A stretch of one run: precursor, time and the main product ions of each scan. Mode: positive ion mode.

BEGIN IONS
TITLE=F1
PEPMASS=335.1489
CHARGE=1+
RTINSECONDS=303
335.1503 100
317.1394 62
289.1438 49
271.1331 48
243.1382 36
229.1226 31
299.1280 29
317.1764 28
225.1283 27
187.1119 23
183.1170 22
157.1017 22
211.1121 22
275.1286 20
271.1692 20
171.1168 20
159.1171 19
201.1282 19
173.0966 19
317.0991 18
145.1010 18
215.1075 18
201.0914 17
243.1017 17
185.0965 17
271.0968 17
169.1011 17
257.1169 16
185.1326 16
161.0963 15
197.1329 15
299.1647 15
253.1227 15
119.0858 14
199.1485 14
227.1432 13
END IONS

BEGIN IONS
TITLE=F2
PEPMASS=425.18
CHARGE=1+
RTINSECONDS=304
343.1548 100
389.1640 86
361.1662 82
361.1282 81
425.1849 79
315.1229 72
325.1438 69
407.1776 67
297.1487 65
301.1434 59
407.1329 57
371.1508 57
241.1225 54
343.1179 54
315.1591 53
333.1335 52
215.1065 51
227.1074 51
245.1167 48
329.1383 45
173.0963 45
255.1391 44
379.1351 44
229.1220 44
269.1178 43
175.0757 43
283.1325 43
119.0857 43
225.1276 42
347.1499 42
231.1017 41
287.1281 41
159.0808 39
273.1474 38
177.0913 38
255.1025 37
END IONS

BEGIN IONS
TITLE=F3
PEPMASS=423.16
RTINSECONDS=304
405.1545 100
359.1496 91
341.1386 82
313.1431 70
387.1406 69
299.1277 61
377.1607 56
341.1762 43
271.1325 40
369.1310 40
157.1017 39
331.1542 39
387.1914 38
285.1481 38
253.1234 37
317.1378 36
229.1217 36
183.1172 35
345.1346 34
267.1384 34
295.1326 34
281.1177 33
225.1282 33
257.1166 33
185.0966 32
255.1381 32
173.0967 32
239.1067 32
241.1225 31
327.1227 31
209.1332 31
283.1334 31
227.1071 31
147.0806 30
199.1126 30
197.1330 30
END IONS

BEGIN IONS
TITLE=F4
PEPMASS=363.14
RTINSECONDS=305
363.1437 100
317.1393 33
299.1280 32
345.1345 32
345.1720 26
271.1332 22
299.1643 21
327.1227 18
327.1599 17
229.1215 16
243.1384 15
253.1222 15
281.1174 14
211.1120 14
257.1176 14
225.1276 14
157.1016 13
317.1758 13
185.0967 13
215.1077 13
255.1380 13
183.1168 13
281.1537 12
271.1689 12
239.1066 11
213.1272 11
257.1548 11
197.1330 11
285.1148 11
187.1127 11
197.0966 11
143.0853 11
199.1119 10
145.1019 10
227.1430 10
239.1426 10
END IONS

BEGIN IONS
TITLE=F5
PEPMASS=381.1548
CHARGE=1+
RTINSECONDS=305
317.1389 100
363.1429 87
381.1549 81
345.1341 67
299.1277 58
271.1329 55
335.1497 49
229.1226 44
289.1435 43
345.1711 36
257.1171 36
243.1383 35
275.1283 34
215.1070 33
303.1233 31
327.1225 31
171.1168 30
253.1225 29
173.0964 28
243.1019 27
211.1121 26
225.1269 26
273.1487 26
299.1643 26
317.1748 25
187.1116 25
199.1117 24
145.1015 24
213.1276 23
157.1013 22
159.0811 22
327.1598 21
185.1328 21
201.0914 21
281.1170 21
255.1383 20
END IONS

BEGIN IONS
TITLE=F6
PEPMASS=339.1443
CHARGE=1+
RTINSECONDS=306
339.1441 100
321.1337 94
275.1280 89
229.1228 69
303.1227 65
293.1386 62
257.1175 59
247.1329 57
215.1072 49
187.1122 44
303.1590 44
233.1172 41
173.0965 41
145.1012 38
109.0648 37
261.1117 37
205.1227 35
201.1275 34
177.0916 33
257.1548 33
321.1708 32
157.1011 32
231.1373 31
159.1174 31
285.1122 30
279.1233 30
189.1273 30
161.0965 29
185.1325 29
107.0856 29
119.0856 29
171.1167 28
201.0918 27
275.1642 27
219.1014 27
183.1169 26
END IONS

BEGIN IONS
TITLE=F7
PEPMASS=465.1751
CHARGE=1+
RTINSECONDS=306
465.1772 100
447.1599 46
401.1592 34
429.1498 33
447.3445 31
383.1462 30
109.0648 28
295.1344 28
267.1380 27
173.0963 26
309.1489 26
355.1550 25
341.1399 23
157.1014 23
225.1279 22
83.0494 22
95.0493 21
337.1437 21
223.1116 21
293.1537 21
161.0968 21
387.1433 21
373.1641 21
135.0809 20
119.0857 20
419.1726 20
151.0755 20
411.1411 20
241.1222 20
159.0804 20
211.1112 19
183.1169 19
107.0858 18
105.0701 18
163.0755 18
133.1015 18
END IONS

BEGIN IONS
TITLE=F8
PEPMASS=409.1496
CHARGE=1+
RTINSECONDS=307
409.1476 100
391.1340 54
345.1337 51
299.1274 45
373.1279 41
363.1445 40
327.1231 34
373.1666 34
391.1850 32
345.1710 32
327.1586 31
355.1543 26
229.1224 26
255.1378 25
299.1637 25
257.1174 25
285.1485 25
239.1077 25
183.1171 24
285.1119 23
253.1226 23
313.1429 23
281.1534 23
215.1076 23
317.1385 22
211.1124 22
281.1169 22
271.1331 21
283.1331 21
171.1169 21
187.1115 21
331.1174 20
203.1065 20
355.1214 20
301.1427 20
267.1382 19
END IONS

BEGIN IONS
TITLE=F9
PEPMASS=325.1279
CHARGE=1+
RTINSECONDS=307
261.1123 100
325.1275 98
307.1180 80
279.1232 66
289.1069 63
233.1174 61
215.1072 54
307.1545 49
261.1484 42
289.1433 40
191.1068 40
187.1116 39
201.0913 38
243.1011 37
219.1003 37
217.1227 37
189.1271 36
173.0963 35
149.0965 34
247.0958 30
171.1166 30
243.1371 29
159.1171 29
161.0965 29
205.1224 28
133.1013 28
272.0921 28
177.0918 28
145.1014 28
235.1326 27
119.0856 25
203.1068 24
175.1116 23
265.1077 22
157.1012 21
173.1325 21
END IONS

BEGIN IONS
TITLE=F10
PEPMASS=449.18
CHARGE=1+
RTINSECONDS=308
431.1757 100
385.1693 79
413.1591 71
447.3480 62
367.1530 55
339.1595 51
325.1440 46
109.0649 44
403.1769 43
385.1274 43
321.1487 43
241.1232 41
119.0857 41
145.1013 41
431.1277 40
279.1370 39
357.1715 38
211.1123 38
107.0857 37
395.1492 36
161.0964 35
339.1230 35
267.1381 35
227.1071 34
293.1529 34
209.1324 34
135.0805 34
311.1286 34
189.0916 33
237.1279 33
213.0915 33
159.0807 33
251.1429 32
223.1130 31
253.1227 31
265.1211 31
END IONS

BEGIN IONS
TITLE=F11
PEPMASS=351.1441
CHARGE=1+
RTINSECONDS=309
351.1440 100
287.1277 46
333.1338 45
305.1381 34
241.1225 32
315.1227 30
333.1706 29
269.1174 25
259.1330 24
245.1170 23
315.1590 21
217.1227 20
287.1640 20
171.1172 20
199.1118 19
243.1383 18
157.1014 18
269.1531 17
227.1076 17
301.1432 17
213.1276 16
231.1385 16
231.1022 15
273.1476 15
227.1432 14
187.1121 14
291.1232 14
173.0961 14
185.1329 14
273.1130 13
225.1279 13
229.1232 13
145.1012 13
109.0650 13
119.0861 13
159.1172 13
END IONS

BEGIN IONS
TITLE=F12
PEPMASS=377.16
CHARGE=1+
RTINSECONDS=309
377.1602 100
359.1504 52
313.1431 41
331.1554 32
341.1389 30
285.1484 22
267.1382 19
295.1324 17
331.1176 15
225.1272 15
271.1333 14
253.1220 14
185.0962 13
257.1540 13
199.1120 13
211.1125 12
243.1382 12
285.1128 12
317.1396 12
359.1127 12
215.1069 12
157.1013 11
239.1065 11
299.1280 11
171.1171 11
195.1172 11
197.1321 11
227.1427 10
313.1795 10
225.0920 10
313.1069 10
257.1162 10
169.1007 10
239.1421 9
359.1886 9
269.1535 9
END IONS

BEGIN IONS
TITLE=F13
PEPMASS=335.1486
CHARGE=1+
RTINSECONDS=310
335.1499 100
317.1394 66
271.1329 57
289.1438 51
229.1225 38
243.1382 36
299.1277 31
225.1281 26
157.1014 24
159.1170 23
173.0962 23
215.1065 23
201.1280 22
317.1772 21
171.1168 21
253.1224 21
187.1125 21
145.1013 20
257.1168 19
275.1284 19
199.1119 18
211.1120 18
317.1023 18
201.0912 18
197.1328 18
183.1173 17
189.0910 17
143.0858 17
161.0964 16
185.1322 16
271.1687 16
119.0858 16
299.1638 16
227.1434 15
185.0959 15
243.1008 15
END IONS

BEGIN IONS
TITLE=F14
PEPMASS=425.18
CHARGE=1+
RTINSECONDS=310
343.1549 100
389.1613 84
407.1791 83
361.1655 79
371.1490 68
361.1264 67
297.1480 66
269.1176 65
283.1327 65
255.1380 64
241.1225 61
315.1219 60
407.1316 60
301.1427 59
325.1437 58
315.1584 57
379.1356 56
243.1388 55
189.0909 54
211.1123 53
333.1337 52
347.1496 52
257.1162 52
343.1176 52
273.1118 51
329.1390 50
287.1274 49
227.1076 46
199.1121 46
107.0857 45
213.1267 44
229.1229 44
119.0859 44
145.1008 42
171.1168 41
173.0963 41
END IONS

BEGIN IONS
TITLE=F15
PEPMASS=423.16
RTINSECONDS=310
423.1645 100
359.1500 60
405.1533 59
89.0597 44
341.1390 43
387.1404 41
313.1432 40
377.1597 39
295.1326 31
267.1374 25
341.1759 24
133.0863 23
299.1281 23
225.1281 23
331.1541 22
285.1483 22
173.0965 22
229.1220 22
253.1233 22
317.1386 22
271.1325 21
387.1902 21
199.1107 20
257.1184 20
171.1165 19
157.1014 19
107.0857 18
323.1269 18
189.0912 18
297.1487 18
135.0804 18
215.1067 18
255.1380 18
241.1231 18
211.1125 18
345.1346 18
END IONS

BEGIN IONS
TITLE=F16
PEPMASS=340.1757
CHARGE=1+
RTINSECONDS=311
340.1786 100
294.1693 77
305.1381 40
95.0856 37
323.1490 37
175.1120 36
203.1067 29
262.1442 28
322.1310 24
202.1219 22
161.0964 18
133.1011 18
277.1435 17
80.0497 16
207.1379 15
234.1489 15
276.1267 15
308.1484 15
119.0857 15
322.1675 15
259.1331 14
280.1548 14
287.1278 14
294.1364 13
166.0857 13
140.0708 11
145.1014 10
155.1069 10
304.1219 10
217.1227 9
231.1383 9
230.1188 9
173.0965 9
308.1127 9
305.1018 9
185.0963 8
END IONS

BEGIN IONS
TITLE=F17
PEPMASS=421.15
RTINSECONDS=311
421.1478 100
403.1831 29
357.1721 24
403.1389 22
311.1277 21
385.1685 21
357.1316 21
375.1392 18
339.1600 18
297.1480 16
311.1641 15
375.1849 15
199.1118 14
225.1278 14
283.1323 14
269.1532 13
315.1586 13
339.1232 13
329.1374 13
367.1555 13
265.1226 13
385.1197 13
269.1175 12
297.1125 12
253.1231 12
241.1217 11
145.1015 11
171.1175 11
267.1378 11
109.0649 11
329.1757 11
209.1326 11
185.0962 10
237.1280 10
159.0806 10
211.1118 10
END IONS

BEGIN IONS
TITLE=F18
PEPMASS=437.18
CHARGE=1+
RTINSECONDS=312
327.1593 100
355.1546 94
419.1762 93
373.1672 83
401.1598 80
313.1436 65
309.1484 59
373.1252 57
327.1231 50
253.1227 49
295.1326 49
419.1307 48
299.1279 47
383.1465 46
391.1845 46
239.1425 46
267.1386 46
281.1539 45
337.1433 45
135.0805 44
283.1326 44
391.1311 43
171.1171 41
355.1172 41
345.1710 41
241.1217 40
285.1490 40
359.1500 40
109.0647 39
199.1122 39
119.0858 39
281.1176 38
341.1395 38
257.1167 38
225.1286 37
145.1016 36
END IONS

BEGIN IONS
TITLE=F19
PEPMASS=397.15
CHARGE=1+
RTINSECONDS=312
333.1336 100
287.1279 69
361.1284 68
379.1325 66
315.1587 64
361.1656 62
315.1223 60
351.1452 54
333.1698 52
379.1831 50
245.1164 43
291.1227 41
241.1232 41
227.1077 41
397.1517 40
273.1465 39
243.1377 39
255.1386 39
259.1327 38
305.1383 38
187.1119 38
269.1170 37
273.1158 36
203.1070 36
229.1225 36
173.0960 35
319.1176 35
231.1011 35
215.1069 34
217.1226 34
343.1537 34
161.0965 33
171.1175 33
255.1017 33
297.1481 32
271.1330 32
END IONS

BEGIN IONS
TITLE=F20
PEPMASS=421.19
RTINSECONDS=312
421.1899 100
403.1305 52
357.1711 44
403.1853 42
385.1682 42
375.1402 34
357.1377 34
339.1600 33
329.1391 32
315.1591 29
311.1276 29
311.1638 26
293.1537 25
297.1485 25
385.1279 24
315.1221 23
269.1532 23
375.1881 22
267.1370 22
283.1329 22
339.1231 21
255.1390 20
329.1760 20
251.1079 20
343.1556 19
269.1187 19
241.1224 19
133.1014 19
197.1330 18
173.0963 18
183.1170 18
295.1700 18
255.1014 18
185.0963 18
279.1378 18
225.1277 18
END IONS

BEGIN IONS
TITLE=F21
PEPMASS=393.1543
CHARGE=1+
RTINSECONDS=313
393.1539 100
375.1448 51
329.1385 48
347.1502 46
357.1343 34
301.1431 32
283.1328 28
311.1275 25
269.1175 23
255.1381 23
311.1640 22
375.1829 21
227.1075 20
241.1225 19
257.1548 18
329.1747 18
287.1278 17
315.1226 16
285.1488 16
183.1169 16
157.1015 16
213.0921 15
229.1236 15
357.1713 15
269.1534 15
173.0961 15
215.1078 14
171.1167 14
213.1284 14
199.1120 13
195.1174 13
259.1329 13
109.0649 12
267.1379 12
239.1437 12
265.1225 12
END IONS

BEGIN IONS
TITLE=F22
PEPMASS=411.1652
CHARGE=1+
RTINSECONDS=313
329.1385 100
347.1501 80
393.1558 75
375.1448 73
411.1638 66
301.1432 62
241.1230 51
357.1338 50
287.1280 41
255.1382 41
333.1341 41
283.1331 40
311.1270 39
189.0916 35
329.1748 35
259.1333 35
315.1225 34
215.1078 33
269.1173 33
365.1601 33
245.1177 32
319.1553 31
203.1069 31
305.1383 31
351.1448 31
171.1166 30
187.1123 30
213.1272 29
175.1120 29
95.0493 29
199.1113 28
157.1014 28
285.1484 28
227.1075 27
243.1383 27
123.0803 27
END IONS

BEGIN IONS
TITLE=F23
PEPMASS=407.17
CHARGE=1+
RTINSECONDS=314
407.1705 100
389.1604 46
343.1550 45
371.1501 41
325.1433 38
361.1660 34
297.1482 29
315.1588 26
255.1383 22
283.1330 22
301.1435 19
209.1330 18
241.1231 18
157.1019 17
183.1176 17
269.1525 16
389.1214 16
353.1393 16
343.1175 15
161.0961 15
213.0914 15
329.1387 15
119.0854 15
225.1275 14
227.1086 14
109.0648 14
171.1171 14
269.1189 14
211.1120 14
135.0806 14
195.1171 14
223.1131 14
361.1277 14
251.1442 13
239.1429 13
255.1019 13
END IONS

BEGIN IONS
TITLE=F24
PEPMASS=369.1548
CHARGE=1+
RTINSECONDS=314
351.1442 100
305.1385 96
287.1279 93
333.1331 80
259.1328 65
245.1175 53
323.1503 45
217.1226 45
277.1436 43
241.1232 37
273.1126 36
231.1027 35
315.1224 34
161.0961 34
291.1224 34
171.1171 34
203.1069 32
227.1078 31
175.1121 30
157.1015 29
287.1638 29
173.0966 29
201.1273 29
231.1382 29
333.1697 29
243.1380 28
199.1122 28
369.1529 27
189.0917 27
159.0806 27
177.0913 27
263.1264 25
215.1074 25
123.0804 25
261.1492 25
229.1225 24
END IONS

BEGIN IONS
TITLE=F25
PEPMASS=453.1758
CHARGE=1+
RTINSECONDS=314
453.1774 100
371.1472 77
389.1598 72
417.1506 64
241.1222 55
329.1380 52
435.1662 51
343.1549 50
447.3474 49
357.1342 42
325.1432 38
283.1339 38
109.0648 38
407.1734 36
189.0913 36
119.0858 35
311.1276 35
353.1383 35
123.0806 34
269.1172 33
297.1480 33
399.1823 33
173.0966 33
371.1870 32
211.1122 32
399.1425 30
163.0754 30
227.1069 30
255.1382 30
297.1117 29
257.1174 28
93.0701 28
159.0807 28
187.1119 28
151.0754 28
135.0805 28
END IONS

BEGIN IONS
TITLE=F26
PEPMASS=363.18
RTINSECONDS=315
345.1338 100
317.1388 97
299.1278 93
345.1726 74
271.1335 72
299.1644 66
327.1617 64
327.1227 58
317.1755 53
229.1222 51
243.1378 46
257.1163 45
211.1124 45
225.1278 45
255.1374 43
171.1171 42
253.1219 41
281.1490 41
183.1164 39
281.1172 39
239.1081 38
257.1526 37
271.1686 35
119.0851 35
173.0966 33
187.1117 33
185.1326 32
243.1001 32
285.1487 32
199.1123 31
215.1058 31
227.1432 31
239.1438 30
197.1321 30
209.1325 29
109.0651 29
END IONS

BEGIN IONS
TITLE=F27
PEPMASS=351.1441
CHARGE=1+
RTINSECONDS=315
351.1442 100
333.1339 49
287.1279 48
305.1383 35
259.1331 31
315.1227 29
241.1227 27
333.1717 26
315.1589 25
287.1642 24
171.1171 21
213.1274 21
227.1073 21
245.1170 20
231.1383 20
269.1176 19
157.1017 18
291.1228 17
243.1381 17
145.1017 17
173.0963 17
217.1217 17
273.1120 16
199.1121 16
185.1326 16
269.1510 16
187.1119 16
185.0967 15
229.1227 15
159.0809 15
159.1172 15
203.1063 14
133.1010 13
143.0857 13
305.1746 12
197.1322 12
END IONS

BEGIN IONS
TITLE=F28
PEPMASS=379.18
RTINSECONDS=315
379.1765 100
361.1665 81
315.1593 76
361.1282 75
315.1226 63
343.1556 63
297.1485 47
287.1278 46
333.1342 45
255.1378 42
241.1230 41
269.1178 40
227.1070 39
269.1538 39
343.1178 38
333.1698 37
157.1013 30
243.1385 30
273.1479 30
301.1443 30
173.0967 29
325.1443 28
297.1125 28
213.1280 28
183.1167 27
229.1227 26
287.1641 26
171.1170 26
119.0858 25
227.1427 25
189.0916 24
273.1137 24
271.1338 24
259.1332 24
199.1121 24
255.1021 24
END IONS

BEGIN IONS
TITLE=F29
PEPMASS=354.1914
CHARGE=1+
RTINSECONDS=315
308.1853 100
354.1920 88
95.0856 30
88.0395 26
94.0652 12
155.1068 10
216.1386 9
294.1696 8
248.1645 8
180.1021 6
322.1653 5
226.1079 5
108.0809 5
319.1544 5
244.1332 4
173.0966 4
END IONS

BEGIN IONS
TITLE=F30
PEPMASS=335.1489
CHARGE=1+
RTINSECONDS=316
335.1500 100
317.1391 71
289.1436 52
271.1331 51
229.1222 41
299.1278 37
243.1384 34
317.1759 25
253.1225 23
185.1330 22
225.1273 22
159.1172 21
187.1119 21
201.1275 21
289.1073 20
275.1285 20
157.1016 20
171.1172 19
183.1174 19
211.1128 19
257.1172 19
143.0856 19
273.1480 18
145.1018 18
197.1326 18
201.0908 18
215.1077 18
173.0963 17
271.1689 17
227.1434 17
317.1026 16
215.1436 16
109.0650 16
159.0811 15
199.1485 15
243.1013 15
END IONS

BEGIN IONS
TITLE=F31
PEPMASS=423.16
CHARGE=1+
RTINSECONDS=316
423.1633 100
405.1524 57
359.1496 50
341.1385 46
313.1436 41
387.1399 40
341.1761 31
377.1621 31
271.1328 26
387.1892 25
359.1873 23
295.1322 23
299.1274 23
345.1340 22
317.1392 21
211.1118 21
331.1556 21
267.1384 20
241.1237 20
253.1218 19
215.1074 19
243.1387 19
363.1430 19
173.0966 19
199.1115 19
171.1172 18
327.1224 18
203.1072 18
109.0649 18
405.1970 18
239.1443 18
369.1315 18
229.1224 18
281.1168 17
271.0993 17
161.0964 16
END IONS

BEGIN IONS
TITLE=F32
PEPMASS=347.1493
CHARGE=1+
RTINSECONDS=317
347.1504 100
301.1441 37
329.1394 35
283.1327 29
255.1380 26
329.1763 16
159.1172 15
241.1221 15
283.1692 15
311.1282 13
213.1270 13
157.1017 13
119.0856 13
171.1171 12
227.1074 12
287.1259 12
147.0809 12
211.1489 11
273.1491 11
209.1326 11
237.1293 11
223.1130 11
269.1175 10
311.1645 10
227.1426 10
143.0855 10
213.0924 9
185.0968 9
215.1068 9
181.1007 9
173.0961 9
239.1438 9
199.1121 9
183.1174 9
197.0970 9
195.1169 9
END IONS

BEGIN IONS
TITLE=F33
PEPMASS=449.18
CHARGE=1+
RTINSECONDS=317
431.1740 100
385.1673 94
367.1547 72
413.1570 67
447.3471 64
403.1797 62
279.1378 51
325.1434 51
227.1085 51
339.1596 45
371.1495 43
311.1271 42
225.1281 40
107.0855 40
109.0649 40
283.1336 40
297.1487 40
185.0963 40
357.1711 39
321.1490 39
211.1117 39
123.0804 39
343.1557 38
119.0860 38
293.1535 37
395.1494 36
163.0755 35
239.1431 35
265.1226 35
255.1020 34
349.1430 34
307.1333 33
145.1014 32
209.1328 32
151.0757 32
135.0804 32
END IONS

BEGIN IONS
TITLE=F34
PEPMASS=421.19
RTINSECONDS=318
421.1903 100
403.1847 62
403.1386 61
357.1713 53
385.1675 50
339.1595 44
311.1645 43
357.1339 42
375.1414 40
311.1278 35
297.1479 33
375.1872 32
367.1540 31
283.1327 30
339.1229 30
329.1732 27
329.1416 27
173.0963 26
315.1584 26
385.1272 26
157.1015 25
293.1533 24
225.1278 24
223.1133 23
325.1437 23
237.1279 23
109.0650 23
269.1541 23
297.1121 22
183.1169 22
343.1557 21
147.0805 21
171.1169 21
227.1068 20
241.1228 20
211.1124 20
END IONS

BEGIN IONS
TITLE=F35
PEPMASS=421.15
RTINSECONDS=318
421.1477 100
403.1825 35
357.1707 29
385.1673 29
403.1297 27
339.1600 23
357.1333 19
311.1638 19
375.1387 18
297.1476 16
375.1870 16
173.0962 15
339.1222 15
311.1274 15
255.1377 13
329.1749 12
269.1530 12
343.1547 12
241.1220 12
283.1333 12
367.1544 12
329.1432 12
325.1429 12
301.1441 11
315.1232 11
297.1115 11
159.0805 11
279.1381 11
255.1022 11
257.1172 11
269.1176 11
237.1274 11
385.1270 11
107.0858 10
253.1223 10
109.0650 10
END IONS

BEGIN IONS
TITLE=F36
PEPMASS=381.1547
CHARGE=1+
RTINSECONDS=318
317.1385 100
363.1444 92
381.1544 80
299.1276 67
345.1336 63
345.1710 61
271.1330 53
335.1487 53
243.1380 44
317.1749 44
257.1172 43
289.1434 43
299.1638 41
363.1828 40
171.1170 38
229.1228 37
327.1598 35
157.1014 34
253.1230 31
215.1073 31
271.1689 31
285.1120 31
225.1286 30
303.1228 30
213.1276 28
173.0959 28
275.1282 28
227.1431 27
159.1171 27
161.0964 26
321.1337 26
327.1233 26
183.1171 26
201.0918 26
203.1067 25
199.1117 25
END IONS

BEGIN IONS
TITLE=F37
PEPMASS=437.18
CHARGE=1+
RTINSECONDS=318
355.1544 100
419.1754 96
89.0598 94
373.1662 90
401.1605 88
327.1596 68
309.1487 62
373.1215 57
313.1435 56
133.0860 49
383.1455 49
295.1331 48
285.1483 47
337.1437 47
239.1078 45
419.1296 45
281.1545 43
299.1274 43
391.1317 42
253.1224 41
327.1223 41
227.1066 40
109.0650 40
119.0856 39
159.0804 39
157.1010 38
359.1500 37
135.0805 36
267.1379 36
173.0963 35
313.1069 35
341.1392 35
171.1169 34
299.1637 33
161.0965 33
271.1325 33
END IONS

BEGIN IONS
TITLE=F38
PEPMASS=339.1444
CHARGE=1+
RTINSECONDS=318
275.1277 100
321.1338 96
339.1441 73
303.1224 72
229.1227 67
293.1388 67
247.1322 63
257.1171 57
303.1591 49
233.1169 45
215.1073 44
187.1117 44
173.0964 40
159.1172 40
145.1012 37
321.1703 37
261.1111 37
257.1539 36
171.1168 33
205.1223 32
175.1119 32
231.1382 30
189.1277 30
177.0911 30
275.1640 29
161.0963 29
119.0857 29
217.1228 28
185.1331 28
201.1273 27
157.1009 26
219.1013 26
191.1063 25
201.0910 25
219.1380 25
285.1124 25
END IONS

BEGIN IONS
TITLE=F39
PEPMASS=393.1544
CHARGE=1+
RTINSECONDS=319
393.1544 100
375.1441 48
329.1388 40
357.1341 30
347.1501 30
283.1332 26
301.1430 23
311.1275 23
241.1226 22
255.1382 20
269.1174 19
287.1281 19
329.1755 18
375.1835 17
311.1644 17
357.1714 17
157.1014 16
173.0966 15
225.1268 14
199.1122 14
269.1519 13
209.1330 12
315.1229 12
183.1173 12
285.1489 12
223.1132 11
171.1173 11
145.1012 11
229.1225 11
211.1121 11
239.1435 11
197.1324 10
213.1277 10
227.1426 10
243.1375 10
195.1172 10
END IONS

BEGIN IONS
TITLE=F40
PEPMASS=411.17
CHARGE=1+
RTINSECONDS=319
375.1415 100
347.1497 92
329.1384 89
393.1527 86
411.1650 75
301.1432 68
287.1272 52
357.1330 52
229.1229 47
365.1616 46
329.1753 45
311.1275 44
215.1077 44
333.1346 43
259.1318 43
255.1386 42
269.1172 42
305.1380 41
319.1551 40
283.1327 40
203.1071 39
285.1473 38
109.0650 37
133.1016 37
315.1225 36
243.1384 36
187.1119 36
241.1233 36
107.0858 35
157.1015 34
147.0808 34
161.0961 34
245.1170 33
173.0965 33
259.0964 33
227.1077 33
END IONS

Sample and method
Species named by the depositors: Pseudonitzschia
Instrument: Q-Exactive
Study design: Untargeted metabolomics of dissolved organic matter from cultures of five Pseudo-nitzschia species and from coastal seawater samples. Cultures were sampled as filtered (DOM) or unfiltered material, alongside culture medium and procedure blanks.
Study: Pseudonitzschia Metabolomes
Tags: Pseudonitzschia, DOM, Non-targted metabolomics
